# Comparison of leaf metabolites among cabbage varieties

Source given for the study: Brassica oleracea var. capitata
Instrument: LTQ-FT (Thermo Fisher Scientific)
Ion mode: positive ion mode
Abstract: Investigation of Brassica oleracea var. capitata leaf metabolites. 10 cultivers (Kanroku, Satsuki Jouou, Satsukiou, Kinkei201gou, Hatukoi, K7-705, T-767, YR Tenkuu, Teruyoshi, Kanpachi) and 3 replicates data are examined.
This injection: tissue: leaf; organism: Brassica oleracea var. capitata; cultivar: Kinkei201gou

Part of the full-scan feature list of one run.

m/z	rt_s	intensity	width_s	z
698.484	2559	7.0e3	10	-
598.491	2561	1.5e4	76	-
1146.757	2561	1.3e4	20	-
1120.658	2561	1.1e4	20	-
933.575	2561	6.3e3	18	-
687.487	2563	1.7e4	249	-
724.459	2565	6.8e3	10	-
693.417	2565	6.6e3	18	-
591.498	2567	5.2e4	133	-
916.608	2567	1.8e4	58	-
696.468	2567	1.8e4	86	-
741.470	2567	8.6e3	14	-
812.415	2567	8.1e3	20	-
826.561	2567	7.6e3	12	-
669.449	2567	6.5e3	22	-
266.232	2569	3.0e4	10	-
309.997	2569	2.4e4	44	-
327.271	2569	1.9e4	18	-
713.503	2569	1.4e4	42	-
707.449	2569	1.2e4	14	-
610.211	2569	1.2e4	82	-
376.021	2571	2.1e4	18	-
378.018	2571	1.4e4	36	-
253.086	2571	1.4e4	97	-
469.354	2573	5.0e4	113	-
522.355	2573	3.9e4	20	-
537.149	2573	1.1e4	44	-
665.495	2573	9.0e3	8	-
609.269	2575	3.2e4	58	-
377.032	2577	1.8e4	28	-
1318.761	2577	1.1e4	12	-
735.481	2577	1.0e4	42	-
1293.756	2577	9.9e3	24	-
640.286	2577	9.7e3	40	-
694.452	2579	2.0e4	46	-
621.247	2579	1.2e4	93	-
702.473	2579	1.1e4	85	-
223.517	2579	1.0e4	30	-
1125.615	2581	8.3e3	14	-
810.939	2583	1.4e4	141	-
853.564	2583	1.2e4	66	-
612.208	2583	1.1e4	36	-
685.466	2585	1.4e4	36	-
632.401	2587	1.8e4	46	-
711.513	2587	7.1e3	14	-
778.560	2587	6.7e3	12	-
1124.722	2589	1.7e4	34	-
710.450	2589	1.1e4	72	-
379.047	2589	8.1e3	16	-
707.494	2589	7.9e3	26	-
685.451	2591	2.8e4	455	-
327.271	2591	2.0e4	18	-
633.412	2591	1.7e4	30	-
707.481	2591	1.4e4	123	-
591.475	2591	8.2e3	40	-
308.000	2593	2.6e4	40	-
309.997	2593	2.0e4	24	-
621.294	2593	9.8e3	32	-
342.732	2593	7.8e3	20	-
707.407	2593	7.5e3	18	-
622.252	2593	6.2e3	12	-
915.605	2595	3.0e4	120	-
754.555	2595	1.6e4	115	-
711.485	2597	2.2e4	14	-
709.467	2597	1.9e4	18	-
545.943	2597	1.7e4	12	-
932.576	2597	1.2e4	154	-
669.449	2597	9.6e3	12	-
708.435	2597	8.8e3	44	-
1124.537	2597	7.3e3	14	-
631.397	2599	3.1e4	84	-
592.502	2599	2.3e4	115	-
377.047	2599	1.3e4	70	-
812.420	2599	1.2e4	26	-
235.186	2599	1.0e4	30	-
610.307	2599	8.6e3	14	-
837.538	2599	8.5e3	30	-
341.251	2599	8.5e3	18	-
309.997	2601	1.7e4	8	-
733.465	2601	1.1e4	16	-
266.232	2603	3.2e4	38	-
609.238	2603	1.2e4	58	-
782.553	2603	1.1e4	64	-
377.050	2603	8.7e3	12	-
599.503	2605	1.4e4	74	-
932.661	2605	1.1e4	18	-
712.468	2605	7.7e3	14	-
641.271	2607	1.2e4	32	-
1101.632	2609	1.2e4	16	-
810.956	2609	6.9e3	10	-
420.319	2611	3.2e4	103	-
782.529	2611	1.5e4	79	-
709.510	2611	1.3e4	14	-
381.035	2613	4.1e4	32	-
783.574	2613	4.0e4	143	-
811.402	2613	2.9e4	8	-
1495.768	2613	1.9e4	119	-
932.609	2613	1.5e4	36	-
740.523	2613	1.2e4	52	-
610.212	2613	1.0e4	18	-
726.328	2613	9.6e3	62	-
540.622	2613	6.7e3	12	-
379.048	2613	6.2e3	10	-
480.157	2615	2.3e4	42	-
685.507	2615	1.2e4	65	-
826.560	2615	1.1e4	12	-
540.594	2615	9.0e3	66	-
537.150	2615	8.6e3	20	-
327.271	2617	1.9e4	26	-
224.186	2617	1.0e4	38	-
1104.706	2617	1.0e4	24	-
1125.622	2617	9.6e3	12	-
727.454	2617	7.5e3	12	-
609.269	2619	2.2e4	39	-
835.517	2619	1.3e4	36	-
223.518	2619	1.0e4	19	-
1120.661	2619	9.3e3	10	-
381.035	2621	4.4e4	12	-
665.494	2621	1.7e4	121	-
341.250	2621	9.9e3	16	-
610.305	2621	6.9e3	14	-
695.465	2623	3.0e4	471	-
697.481	2623	2.0e4	142	-
223.515	2623	1.0e4	22	-
1095.573	2623	7.9e3	20	-
487.297	2623	7.4e3	25	-
382.029	2625	3.3e4	69	-
309.997	2625	2.2e4	26	-
419.304	2627	1.0e4	80	-
266.232	2629	2.7e4	31	-
311.995	2629	1.0e4	49	-
810.954	2629	7.4e3	25	-
1123.719	2631	2.6e4	91	-
710.451	2631	1.2e4	64	-
1123.532	2631	1.1e4	24	-
541.616	2633	1.1e4	16	-
686.470	2633	7.7e3	18	-
236.177	2635	8.7e3	22	-
614.511	2635	8.0e3	20	-
1133.743	2637	3.5e4	105	-
1104.705	2637	1.1e4	18	-
610.210	2637	9.4e3	18	-
540.623	2637	9.1e3	8	-
853.565	2637	8.9e3	18	-
708.485	2637	7.5e3	30	-
937.568	2639	1.8e4	20	-
938.534	2639	1.2e4	56	-
776.524	2639	1.2e4	12	-
779.568	2639	1.1e4	25	-
537.149	2639	9.9e3	14	-
742.538	2639	7.5e3	20	-
657.266	2639	7.5e3	12	-
308.000	2641	3.2e4	50	-
1124.722	2641	2.0e4	10	-
253.086	2641	1.0e4	10	-
726.525	2641	6.3e3	18	-
378.018	2643	1.6e4	22	-
496.257	2643	1.4e4	16	-
1139.570	2643	9.4e3	28	-
338.342	2645	2.0e4	28	-
954.669	2645	1.9e4	66	1
327.271	2645	1.7e4	32	-
598.491	2645	1.6e4	26	-
709.465	2645	1.4e4	10	-
377.050	2645	9.5e3	30	-
1125.614	2645	9.3e3	24	-
777.543	2647	2.6e4	67	-
780.557	2647	1.5e4	38	-
726.385	2647	7.8e3	28	-
379.045	2649	1.2e4	22	-
810.840	2649	9.3e3	22	-
811.441	2649	8.1e3	45	-
266.232	2651	2.8e4	12	-
775.520	2651	2.6e4	62	-
794.535	2651	1.3e4	16	-
782.537	2651	1.1e4	38	-
757.526	2653	1.7e4	56	-
1101.769	2653	1.1e4	66	-
810.455	2653	8.7e3	44	-
463.131	2655	2.5e4	118	-
613.505	2657	2.9e4	62	-
733.465	2657	8.6e3	22	-
687.461	2657	6.9e3	10	-
540.597	2657	6.5e3	32	-
954.645	2659	3.6e4	62	1
335.258	2659	1.7e4	54	-
249.206	2659	1.7e4	123	-
956.566	2659	1.4e4	42	-
818.915	2659	1.4e4	43	-
853.476	2659	1.2e4	18	-
1118.577	2659	8.9e3	12	-
775.573	2659	8.3e3	68	-
711.513	2659	7.7e3	46	-
1119.800	2659	6.3e3	18	-
664.491	2661	4.3e4	178	-
381.035	2661	4.3e4	40	-
1118.651	2661	2.6e4	155	1
376.021	2661	2.4e4	36	-
709.454	2661	1.5e4	8	-
556.173	2661	1.3e4	20	-
